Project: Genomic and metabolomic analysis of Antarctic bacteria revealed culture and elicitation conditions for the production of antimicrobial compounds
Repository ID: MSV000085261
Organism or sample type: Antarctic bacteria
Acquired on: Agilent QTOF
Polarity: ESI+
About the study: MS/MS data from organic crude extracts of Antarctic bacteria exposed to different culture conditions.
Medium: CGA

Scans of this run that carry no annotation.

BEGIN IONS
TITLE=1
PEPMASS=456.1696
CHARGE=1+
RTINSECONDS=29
53.0470 76
54.0374 86
55.0221 335
57.0395 77
65.0441 84
67.0262 67
67.0599 114
69.0767 82
71.0557 278
73.0339 83
83.0574 135
95.0576 143
97.0360 107
101.0329 64
106.0533 72
119.0458 200
136.0757 647
160.0835 71
161.0800 86
188.1104 999
189.1146 167
190.0894 126
END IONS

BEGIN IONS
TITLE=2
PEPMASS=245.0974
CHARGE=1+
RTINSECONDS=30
51.9375 437
55.9329 703
56.9425 472
60.9847 281
63.0214 227
64.0308 550
66.9823 231
68.9893 267
70.9560 726
72.9339 999
77.0344 177
78.0301 528
86.0107 531
87.9061 591
90.0480 284
93.0313 477
97.0215 183
98.9134 147
103.0470 383
118.0543 414
135.0925 204
154.8845 404
END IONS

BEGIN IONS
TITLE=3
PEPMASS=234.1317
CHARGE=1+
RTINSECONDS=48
51.0106 409
51.9284 119
53.0268 88
54.0310 79
55.0442 135
55.9237 119
56.0021 999
57.0218 95
57.0555 138
65.9514 144
67.0386 241
70.0364 86
70.9391 91
77.0251 92
91.0335 112
94.0470 88
108.0586 136
115.0290 209
143.0406 168
145.8327 81
171.9822 107
220.0387 84
END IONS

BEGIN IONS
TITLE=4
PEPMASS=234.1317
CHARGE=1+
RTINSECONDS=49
51.0208 100
53.0105 219
53.0221 86
54.0320 207
56.0107 999
65.0364 317
68.9898 115
75.0234 106
77.0371 352
80.9419 198
88.9073 205
89.0377 67
91.0488 108
103.0552 122
106.0656 132
140.0547 63
END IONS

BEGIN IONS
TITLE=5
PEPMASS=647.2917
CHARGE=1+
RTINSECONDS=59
62.0455 903
161.0308 669
165.0604 633
167.0361 464
182.0288 724
209.0365 604
213.0279 473
225.0288 745
239.0535 495
242.0571 501
250.0078 513
266.0524 484
293.0198 500
294.0363 593
304.0102 708
317.0444 557
322.0241 999
325.0137 728
357.1081 640
377.0911 586
417.0816 493
461.0929 500
END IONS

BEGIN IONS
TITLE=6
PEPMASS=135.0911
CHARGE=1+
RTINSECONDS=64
50.0040 36
51.0133 999
52.0048 158
54.0210 417
63.0120 246
65.0256 105
66.0179 110
67.0270 282
67.0341 262
END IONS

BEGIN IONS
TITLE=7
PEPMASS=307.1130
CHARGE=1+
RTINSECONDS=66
51.0136 385
63.0098 172
66.0362 527
77.0264 999
89.0259 234
91.0408 217
103.0413 309
106.0483 253
117.0409 162
119.0510 313
128.0267 246
130.0453 335
131.0391 391
140.0283 173
148.0526 391
148.9958 357
152.0398 238
154.0423 233
167.0430 201
181.0342 110
231.0578 175
243.0534 560
END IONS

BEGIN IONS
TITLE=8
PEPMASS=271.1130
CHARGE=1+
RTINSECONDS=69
54.0263 315
54.0373 348
64.0092 277
65.0311 757
68.0421 277
70.0589 286
72.9290 496
77.0267 302
86.9878 296
90.0333 691
91.0392 328
94.0259 798
94.0558 427
102.0351 318
114.0330 451
131.0192 432
145.0620 299
155.0468 534
166.0433 583
167.0505 554
168.0626 397
181.0519 999
END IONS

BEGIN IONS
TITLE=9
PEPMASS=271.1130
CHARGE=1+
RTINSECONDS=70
51.9297 227
60.9651 673
64.0089 210
65.0110 239
77.0281 999
80.0416 219
81.9469 189
89.0263 390
91.0391 247
93.0457 208
96.0385 585
101.0214 182
103.0393 203
115.0417 360
117.0462 285
121.0092 438
125.0206 283
126.0261 262
133.9882 247
140.0306 388
143.0517 245
157.0546 425
END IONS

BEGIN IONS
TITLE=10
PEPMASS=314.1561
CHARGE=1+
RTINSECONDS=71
54.0258 276
55.0155 169
57.0265 143
65.0300 319
65.9578 322
67.0468 301
68.0423 144
77.0288 999
79.0437 406
80.0383 249
91.0424 302
103.0372 254
115.0389 312
116.0311 144
128.0334 190
139.0339 233
154.0618 145
167.0490 231
168.0604 197
180.0591 243
207.0400 225
225.0459 144
END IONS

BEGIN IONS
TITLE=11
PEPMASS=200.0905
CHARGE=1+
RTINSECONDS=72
53.0321 55
54.0296 295
54.9835 186
56.0430 999
77.0284 383
92.0290 270
128.0450 94
140.0411 213
END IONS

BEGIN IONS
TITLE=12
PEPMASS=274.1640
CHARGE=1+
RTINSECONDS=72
56.0434 999
57.0281 318
57.0637 97
58.0579 144
65.0291 85
67.0321 63
68.0407 125
70.9520 98
74.0518 132
78.0248 40
78.0374 96
80.0412 34
84.0343 130
152.0402 52
155.0701 67
END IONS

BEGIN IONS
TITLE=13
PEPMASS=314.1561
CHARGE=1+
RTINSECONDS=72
65.0397 44
106.0480 146
115.0515 176
117.0099 999
117.0209 423
226.0782 134
END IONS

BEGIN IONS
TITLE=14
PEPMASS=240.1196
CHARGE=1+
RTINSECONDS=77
55.0175 408
55.0508 516
77.0373 999
90.0445 395
102.0348 410
103.0502 47
END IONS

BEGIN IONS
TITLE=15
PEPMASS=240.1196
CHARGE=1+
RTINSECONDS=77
51.0219 256
52.0174 55
63.0216 154
67.9320 61
75.0282 81
77.0382 999
78.0452 34
89.0374 109
91.0526 184
101.0364 73
102.0347 80
103.0337 84
103.0519 67
116.0478 385
183.0881 32
END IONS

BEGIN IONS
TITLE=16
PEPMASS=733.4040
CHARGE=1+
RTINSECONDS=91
84.0784 737
95.0336 292
150.0468 316
165.0966 273
200.0815 268
207.0738 268
237.0417 271
322.1558 271
323.1942 258
363.1819 535
364.1823 297
380.1689 294
391.1753 999
392.1778 470
406.1858 637
407.1831 661
409.1908 357
413.2118 370
446.2137 296
464.2798 264
480.2692 348
509.2703 292
END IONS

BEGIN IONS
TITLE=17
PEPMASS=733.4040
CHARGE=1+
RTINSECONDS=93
69.0602 315
84.0715 899
125.9999 330
139.1236 342
165.0793 447
185.0692 390
207.0449 448
223.0739 314
240.0687 318
263.0635 331
280.0560 618
365.1633 390
378.1327 325
391.1401 902
392.1422 344
392.1640 326
406.1459 999
409.1450 490
432.1283 334
479.2307 349
535.2087 424
536.2149 619
END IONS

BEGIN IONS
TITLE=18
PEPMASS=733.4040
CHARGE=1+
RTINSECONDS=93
84.0720 329
123.0720 429
138.9760 565
207.0469 397
266.0399 342
270.1360 793
318.0664 579
335.1112 426
355.1165 368
362.1432 420
363.1541 599
365.1663 326
391.1377 999
392.1447 701
406.1463 966
408.1231 429
445.1461 377
448.1252 373
463.1528 328
561.2167 385
573.2157 616
574.2222 636
END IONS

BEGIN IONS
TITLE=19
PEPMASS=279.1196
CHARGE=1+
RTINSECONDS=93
55.0478 999
77.0326 50
82.9499 309
92.0407 330
179.0663 295
END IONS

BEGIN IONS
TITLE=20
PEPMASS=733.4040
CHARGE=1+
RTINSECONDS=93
69.0605 298
84.0716 999
86.0845 316
95.0199 316
123.0730 320
170.0544 387
185.0641 438
225.0521 271
237.0564 316
309.1420 298
312.1668 338
378.1131 355
391.1342 385
406.1376 591
407.1445 276
409.1414 448
423.1576 273
495.2256 294
535.2010 280
591.2209 292
605.2230 294
653.2980 299
END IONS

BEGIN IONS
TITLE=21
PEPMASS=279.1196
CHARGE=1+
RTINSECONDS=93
57.0248 345
64.0230 610
67.0234 326
80.0383 294
165.0511 999
165.0856 30
183.0434 135
END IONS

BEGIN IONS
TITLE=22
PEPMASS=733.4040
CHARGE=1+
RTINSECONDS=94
84.0720 890
98.0857 999
179.0337 264
185.0673 259
207.0774 322
219.0352 272
245.0578 309
264.0665 297
363.1456 298
365.1736 337
369.1485 290
387.1449 353
391.1333 582
392.1336 363
406.1423 426
409.1522 438
462.2107 259
474.1772 278
535.2010 291
557.2069 281
573.2234 396
591.2340 307
END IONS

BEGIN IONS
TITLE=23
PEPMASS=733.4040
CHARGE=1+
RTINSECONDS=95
84.0797 999
165.1079 375
175.0857 324
176.0302 410
178.1169 406
205.0148 325
205.0407 484
207.0682 323
256.0911 457
308.1371 414
352.1306 327
359.1619 436
363.1768 432
390.1756 555
391.1721 658
392.1744 430
406.1815 486
407.1765 422
409.1811 358
423.1890 394
452.2568 395
523.2822 433
END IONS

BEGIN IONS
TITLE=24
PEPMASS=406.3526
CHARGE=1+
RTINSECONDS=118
55.0472 71
56.0445 75
57.0641 750
58.0572 371
67.0434 103
68.0414 101
70.0581 999
71.0576 92
72.0743 262
74.0484 65
84.0694 155
88.0632 195
99.0530 52
102.0786 227
112.1018 109
156.0700 53
END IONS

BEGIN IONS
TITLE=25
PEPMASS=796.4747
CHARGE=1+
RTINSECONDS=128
84.0803 999
124.9884 446
155.0018 378
155.0226 848
166.9863 347
168.0098 624
168.1014 384
181.0094 777
182.0248 465
194.0188 344
196.0401 483
209.0391 795
211.0500 837
221.0395 508
227.0441 367
237.0291 382
239.0516 822
252.0386 399
253.0577 340
266.0604 359
296.1655 442
381.2521 397
END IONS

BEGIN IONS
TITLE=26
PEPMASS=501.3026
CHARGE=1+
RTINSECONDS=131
81.0663 260
106.0670 95
117.0531 351
118.0638 233
132.0777 999
144.0789 449
145.0835 325
146.0915 208
157.1029 82
159.1131 310
172.1067 98
174.1237 585
183.1048 119
192.0594 106
198.1256 156
211.0667 144
251.1602 210
260.1254 109
301.1626 232
316.1822 150
455.1947 108
488.2575 80
END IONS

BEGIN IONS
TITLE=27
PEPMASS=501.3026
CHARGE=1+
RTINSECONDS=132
57.0705 440
77.0371 288
91.0507 129
102.0907 274
105.0649 712
118.0670 95
132.0800 999
144.0753 103
145.0865 319
153.1025 203
159.1007 58
174.1237 498
217.0708 238
251.0489 59
362.1436 216
END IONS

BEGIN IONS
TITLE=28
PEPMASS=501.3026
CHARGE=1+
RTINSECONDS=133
57.0332 135
91.0512 803
107.0905 312
118.0572 290
118.8542 216
120.0750 94
131.0734 284
132.0781 305
134.0913 360
144.0795 70
145.0881 229
146.0978 84
154.0620 66
159.0984 999
174.1313 334
435.7595 153
END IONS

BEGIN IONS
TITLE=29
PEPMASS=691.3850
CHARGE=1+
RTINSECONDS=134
55.0517 877
70.0629 469
96.0414 351
99.0783 71
108.0412 547
120.0409 208
135.0611 180
136.9402 161
148.1206 81
149.9587 269
152.0740 371
160.0696 581
174.1285 999
211.1471 137
221.1252 482
223.0574 449
258.8499 168
267.1821 442
294.0370 195
348.2381 156
488.1824 272
583.3697 78
END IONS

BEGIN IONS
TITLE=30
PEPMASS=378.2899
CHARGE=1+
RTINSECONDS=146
55.0313 483
65.0111 55
81.0225 84
83.0503 49
92.0100 132
93.0185 147
94.0208 84
106.0100 48
107.0160 509
108.0203 40
110.0484 44
119.0116 134
144.0166 44
157.0189 58
165.9975 106
167.0043 999
168.0090 626
169.0149 74
183.0160 183
184.0238 732
185.0252 141
195.0100 141
END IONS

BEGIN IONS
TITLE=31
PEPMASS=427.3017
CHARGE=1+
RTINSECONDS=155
54.9932 525
55.0323 568
57.0470 999
59.0244 250
67.0252 846
69.0424 427
71.0178 281
79.0203 831
91.0118 359
92.0106 280
93.0318 686
105.0277 447
120.0228 315
147.0176 288
161.0240 494
207.0081 320
209.0282 626
210.0252 473
225.0110 416
242.0024 278
286.9667 682
290.0320 392
END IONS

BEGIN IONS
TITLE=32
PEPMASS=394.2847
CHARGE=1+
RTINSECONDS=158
55.0482 830
65.0303 124
66.0392 144
79.0316 149
80.0388 197
92.0383 206
93.0463 907
106.0391 155
107.0472 769
108.0523 114
120.0652 280
129.0545 144
133.0236 105
134.0317 494
158.0790 95
166.0444 143
167.0546 328
168.0577 102
181.0576 90
183.0715 739
184.0776 999
185.0784 175
END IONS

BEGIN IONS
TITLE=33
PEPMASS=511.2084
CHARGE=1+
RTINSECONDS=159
57.0604 999
70.0536 580
79.0445 809
122.0758 318
146.0778 569
160.0884 572
216.1505 394
217.0688 42
330.1579 411
368.1650 398
END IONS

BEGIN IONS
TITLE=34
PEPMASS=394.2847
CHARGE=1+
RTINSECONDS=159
55.0477 519
57.0628 108
77.0275 85
81.0496 175
83.0753 130
92.0379 164
93.0464 999
94.0524 100
106.0399 177
107.0473 608
108.0528 158
120.0664 234
129.0562 118
134.0317 339
135.0771 100
166.0465 92
167.0519 155
181.0544 136
182.0606 132
183.0699 748
184.0771 765
185.0840 105
END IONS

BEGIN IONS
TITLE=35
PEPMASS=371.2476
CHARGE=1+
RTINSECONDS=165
157.0889 122
158.0911 36
167.0687 36
170.0938 31
182.0937 152
184.1098 220
325.1660 78
339.1853 999
340.1896 320
341.1884 55
END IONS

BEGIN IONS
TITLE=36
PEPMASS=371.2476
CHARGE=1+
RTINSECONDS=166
79.0531 100
91.0543 67
104.0436 45
130.0620 44
156.0756 85
157.0861 284
158.0933 156
167.0687 37
182.0964 157
184.1110 192
195.1052 33
198.1276 43
199.1242 48
225.1369 37
236.7985 36
257.0992 34
325.1697 98
333.1143 36
339.1852 999
340.1876 352
341.1878 78
356.2073 33
END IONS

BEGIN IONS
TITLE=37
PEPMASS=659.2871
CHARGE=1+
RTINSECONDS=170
57.0700 999
119.0434 568
133.0606 268
134.0946 510
146.1029 157
203.0449 134
307.1058 281
354.2712 233
391.1100 213
423.2943 47
441.1893 348
476.1246 52
587.3536 193
END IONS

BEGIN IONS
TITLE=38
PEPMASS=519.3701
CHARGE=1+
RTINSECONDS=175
57.0697 999
58.0704 37
77.0384 62
79.0518 32
91.0530 115
105.0670 57
119.0844 33
147.1154 106
153.0676 40
154.0670 32
156.0182 237
174.0296 83
250.0615 918
251.0642 69
END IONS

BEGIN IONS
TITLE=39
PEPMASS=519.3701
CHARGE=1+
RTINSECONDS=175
57.0694 999
58.0722 113
77.0381 45
91.0524 36
92.0546 39
95.0467 39
105.0688 83
107.0834 44
147.1152 77
156.0186 249
174.0317 123
184.1049 46
220.1040 30
233.0340 58
250.0618 720
251.0652 40
END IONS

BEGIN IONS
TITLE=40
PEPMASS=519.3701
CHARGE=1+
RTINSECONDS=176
57.0695 999
58.0730 92
77.0362 71
91.0512 105
105.0676 46
117.0667 33
147.1173 74
156.0199 310
158.0988 32
173.1113 37
174.0307 164
184.1124 42
232.0393 34
250.0619 615
251.0601 125
306.1299 34
END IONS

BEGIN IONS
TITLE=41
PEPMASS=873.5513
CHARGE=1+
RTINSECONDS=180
57.0289 247
57.0649 132
60.0425 206
96.0419 144
97.0233 249
107.0845 140
167.0314 194
222.0307 142
329.0743 161
330.0807 200
352.0960 160
363.0785 255
385.1471 152
439.1489 233
444.1987 194
545.3374 251
557.2839 387
558.2992 126
646.3301 150
711.4868 145
713.5245 201
873.5414 999
END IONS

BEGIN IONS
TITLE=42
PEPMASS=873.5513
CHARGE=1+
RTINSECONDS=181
66.0053 185
71.0833 210
85.0254 263
107.0520 143
111.0809 163
123.0402 287
145.0527 186
181.0227 234
185.0483 232
224.0969 169
244.0793 240
279.0943 147
347.0843 207
397.2314 150
405.1672 152
469.2552 212
593.1897 134
632.4600 225
711.4941 178
711.5179 177
712.4842 211
873.5563 999
END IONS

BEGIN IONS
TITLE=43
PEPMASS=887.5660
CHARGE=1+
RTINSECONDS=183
55.0229 229
109.1004 222
124.0337 230
162.8791 686
174.1252 137
175.1227 126
185.0376 250
256.2523 244
361.1640 68
409.2630 131
411.2590 122
501.3018 265
502.3007 73
571.3046 66
580.8072 70
584.4214 71
646.3358 208
725.4944 204
725.5190 177
726.4965 226
858.5004 120
887.5558 999
END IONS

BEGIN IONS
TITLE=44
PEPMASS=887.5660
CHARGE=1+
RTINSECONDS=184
99.0428 62
164.1137 108
174.1232 58
185.0409 77
213.1363 64
239.1081 43
303.0893 302
357.1112 60
364.4170 177
483.2967 50
494.3275 80
571.3074 175
572.2893 55
580.3125 58
588.3315 47
645.3422 178
725.5187 432
726.4129 143
726.5217 51
727.4849 61
728.5024 103
887.5608 999
END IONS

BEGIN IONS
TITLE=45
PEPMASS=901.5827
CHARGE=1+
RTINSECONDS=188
57.0685 44
71.0900 48
96.0907 145
123.0455 43
140.1125 82
185.0328 45
187.0553 49
203.1402 54
219.1774 34
571.3120 86
572.3007 34
589.3787 94
590.3377 43
590.3736 65
645.3219 37
646.3616 46
647.4048 67
739.5189 233
739.5508 135
740.5260 123
741.5184 58
901.5731 999
END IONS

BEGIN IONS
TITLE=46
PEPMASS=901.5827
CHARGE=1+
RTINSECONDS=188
219.1736 20
353.2568 63
379.2048 58
412.2764 32
481.3022 73
497.2993 71
511.2220 73
525.2877 38
571.3081 133
571.3364 50
571.5369 135
574.3420 88
581.3906 28
645.3383 28
647.6989 34
659.3486 12
739.5175 152
739.5558 125
739.6500 47
740.5253 85
740.5624 38
901.5775 999
END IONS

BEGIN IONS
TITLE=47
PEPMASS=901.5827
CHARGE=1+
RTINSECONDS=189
61.0254 37
85.0249 54
194.0789 160
307.7964 26
353.2765 21
387.2728 55
458.2183 50
497.2916 49
558.3076 28
559.3120 57
571.3017 78
572.2976 27
620.2604 84
645.3465 79
677.2787 45
721.5138 35
739.5089 193
739.5564 104
740.5358 85
741.5508 19
901.5772 999
END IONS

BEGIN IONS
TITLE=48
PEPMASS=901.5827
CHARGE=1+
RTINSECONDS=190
69.0672 104
73.0247 340
86.0273 106
127.0386 84
203.0492 179
214.1422 47
268.1797 105
271.0782 35
304.1673 81
347.2328 50
409.1511 30
409.2491 90
552.3338 153
571.3134 63
572.2990 51
588.3232 54
646.3491 41
739.5202 98
740.5223 170
741.5314 75
898.5706 34
901.5744 999
END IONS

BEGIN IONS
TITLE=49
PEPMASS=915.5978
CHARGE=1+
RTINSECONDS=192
79.0535 86
83.0067 56
91.0784 85
181.0205 88
184.0912 59
195.0872 84
197.0999 209
212.1080 51
223.1139 142
225.1369 209
226.1456 65
367.2786 87
402.2631 60
511.3098 66
571.2983 51
574.2601 50
646.3320 96
646.3592 75
753.5575 111
754.5397 74
755.5556 59
915.5922 999
END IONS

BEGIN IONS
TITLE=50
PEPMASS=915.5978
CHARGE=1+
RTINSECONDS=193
85.0983 78
181.0242 93
199.0709 87
203.0470 41
223.1240 108
225.1385 73
264.1495 36
281.2019 48
353.0980 32
440.2995 97
511.3068 34
571.3071 106
601.3436 45
646.4016 37
673.3591 52
673.3936 48
674.3716 34
753.5336 141
754.5067 45
754.5442 35
755.5327 54
915.5942 999
END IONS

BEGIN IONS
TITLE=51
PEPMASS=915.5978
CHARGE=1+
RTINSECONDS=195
88.0192 59
94.0657 51
95.0342 67
281.1962 81
327.1667 67
367.2745 38
410.2498 44
427.2589 28
502.8447 73
571.3056 93
589.3300 39
599.3281 41
601.3519 42
645.3527 70
673.3936 33
719.7333 82
753.5333 117
754.5402 81
754.5685 74
755.5449 28
756.5310 43
915.5892 999
END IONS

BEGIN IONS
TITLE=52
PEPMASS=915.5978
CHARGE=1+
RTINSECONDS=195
61.0254 66
85.0982 42
97.0952 46
147.0930 45
203.0450 63
212.1058 48
223.1248 95
281.1927 53
320.2288 30
411.2413 54
469.2260 54
555.2950 40
564.2858 47
571.4418 32
585.3245 30
601.3522 53
646.3311 29
753.5605 169
754.5256 37
754.5818 91
755.5901 45
915.5886 999
END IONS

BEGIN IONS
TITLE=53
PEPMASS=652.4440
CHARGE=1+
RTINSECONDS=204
57.0699 999
58.0721 41
91.0531 68
95.0484 30
105.0696 33
147.1129 47
251.0452 106
327.0746 824
328.0777 166
329.0807 45
383.1374 188
384.1400 59
439.1939 33
648.6810 31
END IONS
